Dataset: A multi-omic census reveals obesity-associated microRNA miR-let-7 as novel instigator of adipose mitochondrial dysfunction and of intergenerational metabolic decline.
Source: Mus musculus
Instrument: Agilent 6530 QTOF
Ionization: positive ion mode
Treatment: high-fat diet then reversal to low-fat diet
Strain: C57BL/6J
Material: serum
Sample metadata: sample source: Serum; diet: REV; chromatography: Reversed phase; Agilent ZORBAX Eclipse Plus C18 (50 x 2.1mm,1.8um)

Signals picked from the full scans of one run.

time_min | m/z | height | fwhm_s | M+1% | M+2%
9.30 | 158.965 | 1.9e3 | 13 | - | -
9.30 | 227.126 | 1.9e3 | 16 | - | -
9.30 | 342.373 | 1.5e3 | 15 | 23 | -
9.30 | 770.844 | 8.4e2 | 5 | - | -
9.30 | 271.153 | 7.3e2 | 10 | - | -
9.31 | 147.078 | 8.6e2 | 10 | - | -
9.31 | 263.076 | 7.8e2 | 3 | - | -
9.31 | 456.306 | 7.5e2 | 5 | - | -
9.32 | 352.337 | 7.6e2 | 14 | - | -
9.32 | 360.338 | 6.7e2 | 4 | - | -
9.33 | 217.105 | 1.5e3 | 9 | - | -
9.33 | 242.927 | 1.3e3 | 14 | - | -
9.33 | 420.547 | 1.2e3 | 3 | - | -
9.34 | 417.299 | 1.5e3 | 15 | 44 | -
9.34 | 634.880 | 7.8e2 | 4 | - | -
9.34 | 327.384 | 3.0e3 | 3 | - | -
9.34 | 227.125 | 2.0e3 | 8 | - | -
9.34 | 582.862 | 6.7e2 | 11 | - | -
9.35 | 447.348 | 1.4e3 | 5 | 40 | -
9.35 | 229.272 | 8.7e2 | 4 | - | -
9.35 | 498.903 | 1.0e3 | 5 | - | -
9.35 | 766.524 | 7.0e2 | 5 | - | -
9.36 | 122.093 | 1.6e3 | 19 | - | -
9.36 | 678.479 | 6.8e2 | 11 | - | -
9.36 | 405.296 | 1.1e3 | 3 | - | -
9.36 | 271.156 | 8.0e2 | 3 | - | -
9.36 | 276.170 | 7.7e2 | 14 | - | -
9.36 | 471.271 | 6.9e2 | 11 | - | -
9.37 | 145.113 | 1.0e3 | 1 | - | -
9.37 | 916.417 | 6.9e2 | 18 | - | -
9.38 | 184.985 | 1.5e3 | 7 | - | -
9.38 | 368.424 | 8.0e2 | 8 | - | -
9.38 | 257.301 | 7.7e2 | 6 | - | -
9.38 | 435.333 | 7.2e2 | 9 | - | -
9.38 | 678.470 | 6.9e2 | 4 | - | -
9.39 | 158.152 | 8.1e2 | 4 | - | -
9.39 | 422.327 | 1.3e3 | 4 | - | -
9.39 | 501.166 | 1.2e3 | 25 | - | -
9.39 | 447.344 | 1.2e3 | 3 | - | -
9.39 | 263.077 | 7.7e2 | 16 | - | -
9.40 | 150.027 | 8.1e2 | 10 | - | -
9.40 | 178.123 | 1.4e3 | 22 | - | -
9.40 | 147.076 | 9.2e2 | 4 | - | -
9.41 | 447.347 | 1.2e3 | 6 | - | -
9.41 | 915.415 | 9.8e2 | 19 | - | -
9.41 | 128.152 | 7.0e2 | 6 | - | -
9.42 | 217.105 | 1.6e3 | 16 | - | -
9.42 | 261.134 | 9.2e2 | 5 | - | -
9.45 | 480.236 | 1.0e3 | 7 | - | -
9.45 | 997.689 | 9.8e2 | 6 | 75 | 46
9.45 | 195.124 | 8.5e2 | 12 | - | -
9.45 | 340.363 | 7.2e2 | 2 | - | -
9.45 | 1013.669 | 1.3e3 | 18 | 68 | -
9.45 | 65.019 | 9.1e2 | 36 | - | -
9.46 | 114.068 | 1.3e3 | 28 | - | -
9.46 | 227.128 | 1.2e3 | 11 | - | -
9.46 | 306.897 | 1.2e3 | 4 | - | -
9.46 | 722.506 | 7.7e2 | 3 | - | -
9.46 | 140.067 | 8.2e2 | 7 | - | -
9.47 | 485.198 | 7.6e2 | 3 | - | -
9.48 | 127.975 | 7.0e2 | 3 | - | -
9.49 | 426.309 | 9.1e2 | 3 | - | -
9.49 | 211.946 | 8.5e2 | 3 | - | -
9.49 | 238.909 | 7.7e2 | 3 | - | -
9.50 | 102.963 | 1.1e3 | 5 | - | -
9.50 | 280.151 | 1.1e3 | 9 | - | -
9.50 | 147.077 | 9.9e2 | 1 | - | -
9.50 | 124.965 | 2.8e3 | 9 | - | -
9.50 | 279.151 | 2.3e3 | 9 | - | -
9.50 | 346.131 | 1.0e3 | 7 | - | -
9.50 | 87.937 | 8.3e2 | 8 | - | -
9.51 | 147.952 | 1.8e3 | 5 | - | -
9.51 | 190.979 | 1.4e3 | 10 | - | -
9.51 | 521.241 | 1.3e3 | 8 | - | -
9.51 | 64.082 | 9.8e2 | 9 | - | -
9.51 | 86.948 | 7.3e2 | 11 | - | -
9.51 | 138.978 | 7.0e2 | 3 | - | -
9.51 | 142.991 | 4.2e3 | 6 | - | -
9.51 | 70.992 | 1.8e3 | 9 | - | -
9.51 | 85.941 | 1.6e3 | 6 | - | -
9.51 | 139.988 | 1.6e3 | 7 | - | -
9.51 | 173.079 | 1.1e3 | 2 | - | -
9.51 | 187.130 | 8.4e2 | 5 | - | -
9.51 | 386.837 | 7.1e2 | 2 | - | -
9.51 | 93.505 | 6.9e2 | 4 | - | -
9.52 | 69.995 | 3.7e3 | 9 | - | -
9.52 | 100.959 | 3.2e3 | 9 | - | -
9.52 | 187.091 | 1.6e3 | 7 | - | -
9.52 | 112.017 | 1.5e3 | 8 | - | -
9.52 | 128.019 | 9.4e2 | 2 | - | -
9.52 | 114.958 | 7.2e2 | 5 | - | -
9.52 | 92.504 | 2.6e3 | 7 | - | -
9.52 | 126.963 | 1.4e3 | 2 | - | -
9.52 | 190.976 | 1.2e3 | 2 | - | -
9.52 | 122.092 | 1.0e3 | 4 | - | -
9.52 | 124.086 | 9.0e2 | 13 | - | -
9.52 | 106.047 | 8.1e2 | 7 | - | -
9.52 | 211.948 | 7.3e2 | 6 | - | -
9.53 | 91.008 | 3.2e3 | 9 | - | -
9.53 | 92.006 | 2.3e3 | 8 | - | -
9.53 | 352.336 | 8.4e2 | 7 | - | -
9.53 | 106.083 | 6.7e2 | 5 | - | -
9.54 | 111.020 | 3.3e3 | 8 | - | -
9.54 | 114.955 | 8.0e2 | 4 | - | -
9.54 | 152.947 | 7.6e2 | 2 | - | -
9.55 | 291.891 | 3.7e3 | 6 | 14 | 84
9.55 | 147.980 | 1.2e3 | 8 | - | -
9.55 | 252.859 | 1.0e3 | 5 | - | -
9.55 | 295.884 | 1.2e3 | 4 | - | -
9.55 | 259.936 | 7.7e2 | 4 | - | -
9.56 | 332.915 | 1.2e3 | 6 | - | -
9.56 | 257.943 | 1.2e3 | 6 | - | -
9.56 | 421.845 | 8.0e2 | 6 | - | -
9.57 | 152.034 | 7.3e2 | 2 | - | -
9.57 | 60.046 | 2.1e3 | 14 | - | -
9.57 | 232.892 | 1.9e3 | 5 | - | -
9.57 | 334.914 | 7.8e2 | 7 | - | -
9.57 | 224.987 | 7.4e2 | 6 | - | -
9.57 | 153.035 | 6.7e2 | 2 | - | -
9.58 | 151.036 | 2.6e3 | 8 | - | -
9.58 | 503.268 | 9.5e2 | 6 | - | -
9.58 | 128.018 | 9.2e2 | 3 | - | -
9.58 | 169.046 | 8.8e2 | 5 | - | -
9.58 | 144.056 | 8.5e2 | 5 | - | -
9.58 | 270.164 | 7.7e2 | 5 | - | -
9.58 | 234.889 | 7.3e2 | 4 | - | -
9.58 | 314.940 | 6.9e2 | 3 | - | -
9.58 | 273.917 | 3.1e3 | 6 | - | -
9.58 | 110.010 | 3.1e3 | 7 | - | -
9.58 | 223.989 | 2.9e3 | 13 | - | -
9.58 | 275.913 | 1.7e3 | 4 | - | -
9.58 | 232.890 | 1.5e3 | 3 | - | -
9.58 | 126.979 | 1.2e3 | 6 | - | -
9.58 | 295.882 | 8.8e2 | 3 | - | -
9.58 | 138.978 | 6.8e2 | 5 | - | -
9.58 | 201.976 | 6.7e2 | 3 | - | -
9.59 | 137.967 | 7.1e2 | 4 | - | -
9.60 | 152.950 | 8.4e2 | 4 | - | -
9.60 | 255.943 | 1.8e3 | 6 | - | -
9.60 | 195.996 | 1.7e3 | 2 | - | -
9.60 | 129.978 | 8.0e2 | 5 | - | -
9.61 | 145.108 | 8.1e2 | 5 | - | -
9.61 | 173.080 | 7.8e2 | 6 | - | -
9.61 | 289.891 | 2.4e3 | 9 | - | -
9.61 | 181.989 | 1.9e3 | 10 | - | -
9.61 | 214.919 | 1.2e3 | 3 | - | -
9.61 | 106.087 | 8.4e2 | 5 | - | -
9.62 | 140.962 | 3.5e3 | 6 | - | -
9.62 | 133.972 | 1.4e3 | 8 | - | -
9.62 | 121.173 | 1.0e3 | 7 | - | -
9.62 | 248.865 | 1.0e3 | 5 | - | -
9.62 | 82.023 | 9.8e2 | 5 | - | -
9.62 | 126.987 | 9.5e2 | 5 | - | -
9.62 | 278.152 | 9.2e2 | 4 | - | -
9.63 | 223.991 | 2.3e3 | 2 | - | -
9.63 | 87.510 | 9.1e2 | 10 | - | -
9.64 | 230.891 | 3.4e3 | 6 | - | -
9.64 | 89.010 | 1.1e3 | 7 | - | -
9.64 | 151.952 | 1.0e3 | 8 | - | -
9.64 | 137.967 | 7.1e2 | 4 | - | -
9.65 | 417.847 | 1.1e3 | 6 | - | -
9.66 | 110.015 | 2.1e3 | 10 | - | -
9.66 | 272.910 | 9.0e2 | 4 | - | -
9.66 | 137.964 | 6.7e2 | 2 | - | -
9.67 | 121.175 | 1.1e3 | 4 | - | -
9.68 | 328.917 | 1.9e3 | 7 | - | -
9.68 | 288.898 | 1.2e3 | 6 | - | -
9.68 | 95.971 | 9.7e2 | 4 | - | -
9.68 | 295.886 | 9.7e2 | 4 | - | -
9.68 | 192.975 | 7.6e2 | 3 | - | -
9.68 | 417.841 | 1.0e3 | 5 | - | -
9.68 | 183.129 | 9.8e2 | 2 | - | -
9.68 | 178.123 | 7.8e2 | 4 | - | -
9.69 | 286.894 | 1.3e3 | 7 | - | -
9.69 | 376.825 | 7.9e2 | 6 | - | -
9.69 | 147.981 | 7.1e2 | 4 | - | -
9.70 | 139.964 | 4.1e3 | 15 | - | -
9.70 | 89.610 | 8.6e2 | 7 | - | -
9.70 | 318.793 | 1.3e3 | 6 | - | -
9.70 | 363.792 | 8.3e2 | 4 | - | -
9.70 | 153.962 | 7.8e2 | 2 | - | -
9.71 | 95.963 | 9.8e2 | 2 | - | -
9.71 | 109.946 | 2.1e3 | 17 | - | -
9.71 | 159.968 | 2.0e3 | 17 | - | -
9.71 | 285.896 | 1.7e3 | 8 | - | -
9.72 | 180.990 | 2.7e3 | 16 | - | -
9.72 | 304.891 | 1.4e3 | 9 | - | -
9.72 | 299.911 | 1.1e3 | 3 | - | -
9.72 | 42.035 | 1.1e3 | 17 | - | -
9.73 | 90.009 | 3.1e3 | 18 | - | -
9.73 | 89.584 | 1.7e3 | 11 | - | -
9.73 | 200.996 | 1.2e3 | 8 | - | -
9.74 | 88.510 | 2.3e3 | 17 | - | -
9.74 | 56.943 | 1.8e3 | 15 | - | -
9.74 | 223.991 | 1.4e3 | 11 | - | -
9.74 | 320.886 | 7.8e2 | 5 | - | -
9.74 | 126.972 | 6.9e2 | 3 | - | -
9.75 | 155.967 | 6.9e2 | 5 | - | -
9.76 | 277.861 | 2.9e3 | 4 | - | -
9.76 | 90.904 | 1.5e3 | 3 | - | -
9.76 | 310.855 | 9.3e2 | 2 | - | -
9.76 | 59.061 | 8.9e2 | 3 | - | -
9.76 | 129.936 | 8.0e2 | 3 | - | -
9.76 | 90.903 | 1.9e3 | 2 | - | -
9.76 | 173.957 | 1.7e3 | 3 | - | -
9.76 | 170.960 | 1.2e3 | 3 | - | -
9.76 | 118.910 | 1.2e3 | 2 | - | -
9.76 | 279.859 | 1.2e3 | 3 | - | -
9.77 | 318.887 | 2.2e3 | 4 | - | -
9.77 | 294.864 | 9.2e2 | 4 | - | -
9.77 | 95.973 | 1.0e3 | 4 | - | -
9.77 | 55.935 | 9.2e2 | 14 | - | -
9.77 | 120.970 | 7.8e2 | 7 | - | -
9.78 | 68.994 | 3.5e3 | 16 | - | -
9.78 | 100.935 | 1.3e3 | 6 | - | -
9.79 | 183.091 | 1.6e3 | 2 | - | -
9.79 | 282.911 | 1.3e3 | 4 | - | -
9.79 | 201.979 | 1.1e3 | 5 | - | -
9.79 | 258.888 | 1.4e3 | 5 | - | -
9.79 | 156.967 | 9.5e2 | 7 | - | -
9.79 | 299.913 | 9.4e2 | 2 | - | -
9.79 | 67.935 | 8.3e2 | 15 | - | -
9.79 | 196.993 | 6.7e2 | 5 | - | -
9.80 | 241.885 | 2.2e3 | 4 | - | -
9.80 | 258.885 | 1.6e3 | 11 | - | -
9.80 | 200.993 | 1.4e3 | 2 | - | -
9.80 | 178.991 | 7.5e2 | 17 | - | -
9.80 | 259.895 | 6.7e2 | 4 | - | -
9.81 | 100.156 | 8.5e2 | 5 | - | -
9.81 | 190.976 | 7.7e2 | 7 | - | -
9.81 | 112.959 | 1.3e3 | 6 | - | -
9.82 | 113.963 | 2.2e3 | 12 | - | -
9.82 | 441.295 | 8.8e2 | 7 | - | -
9.82 | 185.988 | 8.4e2 | 3 | - | -
9.82 | 150.988 | 7.2e2 | 11 | - | -
9.82 | 108.961 | 2.5e3 | 16 | - | -
9.82 | 288.894 | 1.1e3 | 2 | - | -
9.82 | 156.965 | 9.7e2 | 4 | - | -
9.82 | 363.791 | 7.0e2 | 5 | - | -
9.83 | 247.942 | 1.5e3 | 7 | - | -
9.83 | 183.128 | 8.2e2 | 5 | - | -
9.83 | 250.972 | 8.1e2 | 4 | - | -
9.84 | 200.995 | 1.0e3 | 3 | - | -
9.84 | 89.609 | 7.6e2 | 7 | - | -
9.84 | 117.936 | 7.3e2 | 7 | - | -
9.85 | 186.971 | 1.9e3 | 7 | - | -
9.85 | 127.458 | 1.3e3 | 5 | - | -
9.85 | 89.008 | 1.1e3 | 5 | - | -
9.86 | 132.002 | 6.8e2 | 5 | - | -
9.86 | 110.018 | 1.6e3 | 5 | - | -
9.86 | 247.944 | 1.5e3 | 8 | - | -
9.86 | 288.896 | 9.1e2 | 4 | - | -
9.86 | 441.301 | 8.1e2 | 2 | - | -
9.88 | 230.891 | 9.7e2 | 7 | - | -
9.89 | 304.891 | 1.1e3 | 3 | - | -
9.90 | 171.993 | 8.1e2 | 10 | - | -
9.90 | 924.015 | 8.8e2 | 16 | - | -
9.90 | 178.988 | 7.1e2 | 4 | - | -
9.91 | 145.975 | 7.1e2 | 2 | - | -
9.92 | 110.013 | 1.4e3 | 5 | - | -
9.93 | 106.086 | 8.3e2 | 8 | - | -
9.93 | 200.992 | 7.0e2 | 2 | - | -
9.94 | 200.998 | 8.8e2 | 3 | - | -
9.94 | 147.980 | 6.7e2 | 4 | - | -
9.96 | 106.085 | 9.2e2 | 6 | - | -
9.96 | 98.972 | 6.8e2 | 4 | - | -
9.97 | 121.140 | 3.1e3 | 40 | - | -
9.98 | 285.891 | 6.7e2 | 2 | - | -
